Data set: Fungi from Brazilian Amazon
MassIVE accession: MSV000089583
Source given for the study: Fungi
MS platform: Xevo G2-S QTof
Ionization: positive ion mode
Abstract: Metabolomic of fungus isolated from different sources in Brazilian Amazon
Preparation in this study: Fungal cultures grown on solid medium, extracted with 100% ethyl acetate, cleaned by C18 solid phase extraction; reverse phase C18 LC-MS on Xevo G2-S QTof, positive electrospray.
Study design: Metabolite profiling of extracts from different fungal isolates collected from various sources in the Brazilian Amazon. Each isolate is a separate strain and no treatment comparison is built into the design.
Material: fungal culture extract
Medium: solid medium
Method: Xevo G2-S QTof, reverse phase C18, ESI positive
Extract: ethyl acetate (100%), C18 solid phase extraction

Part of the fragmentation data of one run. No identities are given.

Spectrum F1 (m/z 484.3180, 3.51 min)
strong (>30%): 484.3193 453.2779
medium (5-30%): 395.2344 454.2809 426.2772 396.2398
weak (<5%): 427.2859 455.2860

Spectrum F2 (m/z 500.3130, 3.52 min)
strong (>30%): 393.2177 411.2204 411.2372 393.1982 393.2323 394.2241
medium (5-30%): 412.2407 202.1579 394.2026 162.1238

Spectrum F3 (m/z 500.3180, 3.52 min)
strong (>30%): 500.3121
weak (<5%): 500.2032 500.2223 500.2411 500.3874

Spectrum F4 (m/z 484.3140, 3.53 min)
strong (>30%): 484.3166 453.2753
medium (5-30%): 395.2329 454.2782 426.2750
weak (<5%): 396.2481 396.2230 427.2837

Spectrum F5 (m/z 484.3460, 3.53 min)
strong (>30%): 395.2273
medium (5-30%): 396.2318 453.2680 454.2764

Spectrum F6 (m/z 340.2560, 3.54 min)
strong (>30%): 340.2579
medium (5-30%): 276.7253 331.2531
weak (<5%): 277.2284 227.1724 331.7457 210.1418 323.0963 210.1558 299.0314

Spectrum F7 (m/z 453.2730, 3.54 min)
strong (>30%): 453.2757 395.2241 395.2506
medium (5-30%): 396.2421 396.2175 396.2573 396.2052

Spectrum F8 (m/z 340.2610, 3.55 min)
strong (>30%): 182.1590 154.1193 182.1486 290.0507 290.0663 101.1152 111.0421 126.0869
medium (5-30%): 141.1158 199.1799

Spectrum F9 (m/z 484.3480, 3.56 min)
strong (>30%): 453.2751 395.2382
medium (5-30%): 454.2891 454.2575 395.2128 396.2262 426.2728 426.2916 426.2548 427.2892

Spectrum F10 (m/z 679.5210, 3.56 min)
strong (>30%): 679.5255
medium (5-30%): 661.5215 662.5090 661.4797 209.1676 210.1502
weak (<5%): 662.4797 336.2119 435.3175 662.5385

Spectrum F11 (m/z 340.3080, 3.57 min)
strong (>30%): 323.0775 323.0978 210.1495 213.1796
medium (5-30%): 227.1776 182.1448 213.1668 324.0821 182.1581 227.1641

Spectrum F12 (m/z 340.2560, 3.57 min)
strong (>30%): 290.0652 182.1502 290.0439 305.0902 323.0959
medium (5-30%): 209.1670 253.0337 305.0780 323.0828 291.0680

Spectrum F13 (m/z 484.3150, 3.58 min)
strong (>30%): 395.2329 396.2297 395.2524 395.2095
medium (5-30%): 228.1084 377.2135 228.0950 182.0965 192.1650 396.2509

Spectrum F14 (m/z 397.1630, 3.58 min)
strong (>30%): 397.1656 325.1443
medium (5-30%): 323.0946 369.1600 326.1455 341.1086 369.1801 353.1736 323.0778 324.0955

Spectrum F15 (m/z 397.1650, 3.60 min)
strong (>30%): 325.1459 323.0943
medium (5-30%): 326.1513 324.1026 292.1150 305.0881 297.1145 298.1263
weak (<5%): 310.1140 310.1328

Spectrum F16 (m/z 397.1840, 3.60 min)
strong (>30%): 290.0571 292.1110 325.1446 323.0988 295.1040
medium (5-30%): 305.0821 295.0858 310.1237 293.1152 307.1364

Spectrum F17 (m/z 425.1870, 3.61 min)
strong (>30%): 290.1179 425.1885
weak (<5%): 291.1130 291.1308

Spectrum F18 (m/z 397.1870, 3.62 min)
strong (>30%): 290.0603 292.1129 325.1497 323.0948 305.0875 295.1081 295.0907
medium (5-30%): 291.0637 310.1230 307.1447

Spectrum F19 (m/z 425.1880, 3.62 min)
strong (>30%): 290.1232 425.1859
medium (5-30%): 291.1290
weak (<5%): 291.1163

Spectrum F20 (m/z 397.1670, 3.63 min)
strong (>30%): 290.0623 292.1114 325.1451 295.0973 323.0991 305.0830
medium (5-30%): 249.0909 293.1161 310.1267 307.1439

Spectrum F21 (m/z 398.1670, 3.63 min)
strong (>30%): 398.1690 326.1500 325.1453
medium (5-30%): 323.0937 342.1063 324.1009 370.1802 326.1325 341.1067 370.1583

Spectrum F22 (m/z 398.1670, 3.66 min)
strong (>30%): 398.1667 326.1454 325.1426
medium (5-30%): 324.0936 370.1803 342.1096 323.0996 323.0822 370.1600 327.1520

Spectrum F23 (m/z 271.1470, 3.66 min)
strong (>30%): 199.0585 199.0463 159.0752 159.0632 130.0697 214.0680 214.0829
medium (5-30%): 185.0690 158.0548 158.0691

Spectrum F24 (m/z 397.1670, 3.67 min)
strong (>30%): 397.1633 325.1421 323.0902 369.1678
medium (5-30%): 341.1010 326.1441 353.1757 370.1712 324.1019
weak (<5%): 324.0871

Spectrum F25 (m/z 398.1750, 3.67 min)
strong (>30%): 326.1469 325.1417 324.0945 323.0912
medium (5-30%): 327.1587 327.1353 306.0914 325.0898 305.0793 308.1351

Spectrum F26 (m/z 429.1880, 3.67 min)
strong (>30%): 339.1610
medium (5-30%): 337.1195 306.1240 304.0805 337.1015 309.1224 337.0906 311.1324 340.1629 339.1375

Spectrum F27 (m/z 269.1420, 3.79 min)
strong (>30%): 199.0504 159.0717 130.0637 147.0830 214.0768 159.0596
medium (5-30%): 147.0724 214.0639 119.0816 199.0333

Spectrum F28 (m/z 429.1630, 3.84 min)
strong (>30%): 367.1723 339.1718 367.1534 339.1549 337.1195 367.1370 340.1522 368.1595
medium (5-30%): 337.0922 340.1759

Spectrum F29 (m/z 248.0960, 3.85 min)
strong (>30%): 230.0824 248.0927
medium (5-30%): 231.0859
weak (<5%): 233.0863

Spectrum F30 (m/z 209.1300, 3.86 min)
strong (>30%): 165.0916
medium (5-30%): 137.0971 123.0807 166.1056 166.0941
weak (<5%): 109.0685 123.0417 137.0591 166.0830

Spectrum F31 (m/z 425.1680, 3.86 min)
strong (>30%): 425.1652
weak (<5%): 425.2253

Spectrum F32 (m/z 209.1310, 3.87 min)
strong (>30%): 166.0992 165.0912 167.1054

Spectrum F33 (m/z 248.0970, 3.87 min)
strong (>30%): 131.0730 130.0647 146.1022 146.0921
medium (5-30%): 134.0974 162.0881 144.0806 174.0968 145.0934 174.0863

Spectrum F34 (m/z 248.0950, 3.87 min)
strong (>30%): 230.0827 248.0930
medium (5-30%): 231.0854 233.0760
weak (<5%): 233.0913

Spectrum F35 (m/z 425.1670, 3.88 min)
strong (>30%): 425.1615
weak (<5%): 411.1825 411.2002 367.1489 367.1831 383.1856 383.1678 411.1568 339.1620 339.1492

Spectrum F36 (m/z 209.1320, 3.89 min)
strong (>30%): 165.0923 166.0984
medium (5-30%): 167.1055 123.0817
weak (<5%): 137.0966 152.0890 152.0800 138.0672

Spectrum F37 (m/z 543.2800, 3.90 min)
strong (>30%): 543.2823
weak (<5%): 297.1454 346.2121 346.1972 247.1499 297.1263 346.2258 247.1386 347.2200

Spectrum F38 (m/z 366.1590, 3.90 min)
strong (>30%): 348.1420
medium (5-30%): 349.1351 349.1571 231.0544
weak (<5%): 216.1048 216.0928 231.0655 231.0743

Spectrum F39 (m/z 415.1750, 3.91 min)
strong (>30%): 177.0888 367.1141 191.0640 219.0647 365.1450
medium (5-30%): 205.0892 320.1115 191.0768 365.1228 219.0536

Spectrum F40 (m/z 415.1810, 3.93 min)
strong (>30%): 397.1731
medium (5-30%): 398.1765 415.1843
weak (<5%): 369.1787

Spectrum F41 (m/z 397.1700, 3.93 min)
strong (>30%): 397.1707 219.0694
medium (5-30%): 380.1690 323.1030 353.1570 325.1590 351.1730 353.1340 382.1586 354.1432

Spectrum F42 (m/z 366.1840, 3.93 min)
strong (>30%): 231.0679
medium (5-30%): 163.0817 163.0721 216.1103 216.0986 191.0754 203.0767 232.0761 337.0827 147.0810

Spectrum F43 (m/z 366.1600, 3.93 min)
strong (>30%): 366.1565
weak (<5%): 348.1564 348.1307 216.1016 216.1121 216.0901 349.1565 341.1841

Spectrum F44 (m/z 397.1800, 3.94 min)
strong (>30%): 219.0691 325.1458 353.1416 177.0917 191.0707 367.1161 335.1318 379.1575 380.1689 354.1429

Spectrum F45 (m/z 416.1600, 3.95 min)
strong (>30%): 397.1665 398.1728
medium (5-30%): 398.1517

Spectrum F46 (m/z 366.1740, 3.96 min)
strong (>30%): 231.0641
medium (5-30%): 348.1430 232.0718 163.0763 191.0716 232.0574 216.0972
weak (<5%): 216.1075 177.0946 349.1527

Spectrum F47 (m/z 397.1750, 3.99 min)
strong (>30%): 379.1530 219.0627 367.1154 346.1236
medium (5-30%): 354.1429 351.1639 323.0836 365.1346 364.1345 353.1428

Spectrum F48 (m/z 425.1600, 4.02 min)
strong (>30%): 425.1595
weak (<5%): 394.1847

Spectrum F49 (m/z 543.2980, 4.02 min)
strong (>30%): 247.1406 297.1404 346.2101
medium (5-30%): 219.1435 248.1453 298.1505 346.1922 198.0780 298.1305 301.1788

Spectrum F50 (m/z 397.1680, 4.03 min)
strong (>30%): 325.1399 323.0895
medium (5-30%): 324.0905 379.1444 326.1527 379.1609 326.1288 310.1150 379.1277 295.1009

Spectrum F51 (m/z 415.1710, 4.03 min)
strong (>30%): 415.1691
medium (5-30%): 397.1580
weak (<5%): 251.0856 398.1639 397.1259 251.0710

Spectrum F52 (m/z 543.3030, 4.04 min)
strong (>30%): 247.1389 297.1462 297.1286
medium (5-30%): 346.2133 219.1481 346.1917 248.1448 298.1362 543.2963 298.1522

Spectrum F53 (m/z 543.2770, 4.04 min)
strong (>30%): 219.1488 247.1419 120.0782
medium (5-30%): 198.0755 219.1357 220.1524 297.1340 198.0647 171.1500 220.1380

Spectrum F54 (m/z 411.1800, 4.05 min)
strong (>30%): 411.1840
weak (<5%): 397.1723 397.1527 380.1525 380.1714

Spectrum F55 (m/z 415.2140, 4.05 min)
strong (>30%): 397.1700 219.0655 397.1442
medium (5-30%): 369.1724 398.1739 382.1488 382.1248 205.0842 233.0838 218.1185

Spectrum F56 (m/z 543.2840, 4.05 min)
strong (>30%): 120.0803
medium (5-30%): 219.1436 152.0689 219.1584
weak (<5%): 171.1442 121.0825 198.0783 271.0911 262.1074 198.0674

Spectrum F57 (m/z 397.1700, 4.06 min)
strong (>30%): 397.1708 325.1485
medium (5-30%): 323.1036 369.1828 341.1127 326.1513 323.0836 369.1610 353.1844
weak (<5%): 370.1849

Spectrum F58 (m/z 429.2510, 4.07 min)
strong (>30%): 411.1879 219.0680
medium (5-30%): 339.1568 383.1984 367.1705 367.1533 339.1767 365.1802 383.1741 412.1752

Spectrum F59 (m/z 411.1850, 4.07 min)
strong (>30%): 339.1662 306.1226 304.0823 309.1269 337.1237 339.1444 337.1048 304.0656 321.1558 309.1041

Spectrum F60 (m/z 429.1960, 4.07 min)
strong (>30%): 429.1977
weak (<5%): 411.1816 411.2023 413.1696 413.1554 412.1826
